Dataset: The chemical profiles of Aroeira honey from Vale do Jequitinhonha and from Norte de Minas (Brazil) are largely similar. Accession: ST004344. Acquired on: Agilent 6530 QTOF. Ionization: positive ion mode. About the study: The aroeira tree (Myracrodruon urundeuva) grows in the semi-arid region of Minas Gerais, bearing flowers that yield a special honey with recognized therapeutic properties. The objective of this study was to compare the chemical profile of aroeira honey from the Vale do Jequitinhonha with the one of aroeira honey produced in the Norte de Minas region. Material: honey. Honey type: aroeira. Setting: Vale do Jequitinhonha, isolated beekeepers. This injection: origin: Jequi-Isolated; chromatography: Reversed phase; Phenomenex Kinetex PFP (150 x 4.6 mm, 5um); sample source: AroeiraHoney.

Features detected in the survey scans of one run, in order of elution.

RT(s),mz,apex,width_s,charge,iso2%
160,901.212,1.7e3,8,-,-
160,687.718,1.5e3,5,-,-
160,1442.454,1.5e3,3,2,-
160,469.112,1.3e3,3,-,-
160,549.146,1.2e3,6,-,-
160,673.174,1.2e3,4,-,-
160,783.225,1.0e3,3,2,-
160,1063.265,3.0e3,5,1,31
160,337.023,3.0e3,12,-,-
160,439.054,2.8e3,7,-,-
160,248.113,2.8e3,6,-,-
160,439.141,2.6e3,4,-,-
160,1047.291,2.5e3,5,1,-
160,597.188,2.1e3,5,2,-
160,513.123,1.9e3,2,-,-
160,259.091,1.9e3,3,-,-
160,287.124,1.9e3,4,-,-
160,288.113,1.9e3,4,-,-
160,305.136,1.9e3,4,-,-
160,217.123,1.1e3,6,-,-
160,361.153,1.1e3,4,-,-
161,234.134,4.4e3,4,-,-
161,316.116,3.2e3,3,-,-
161,416.166,3.1e3,3,-,-
161,346.111,2.8e3,3,-,-
161,696.208,2.8e3,6,-,-
161,613.166,2.7e3,8,2,-
161,298.102,2.6e3,5,-,-
161,532.639,2.6e3,5,2,-
161,356.146,2.5e3,4,-,-
161,453.117,2.3e3,3,-,-
161,704.192,1.7e3,8,-,-
161,1083.267,1.7e3,6,-,-
161,378.175,1.7e3,5,-,-
161,396.185,1.6e3,4,-,-
161,345.103,1.6e3,4,-,-
161,398.157,1.6e3,5,-,-
161,451.610,1.5e3,5,2,-
161,124.077,1.4e3,3,-,-
161,273.029,1.4e3,6,-,-
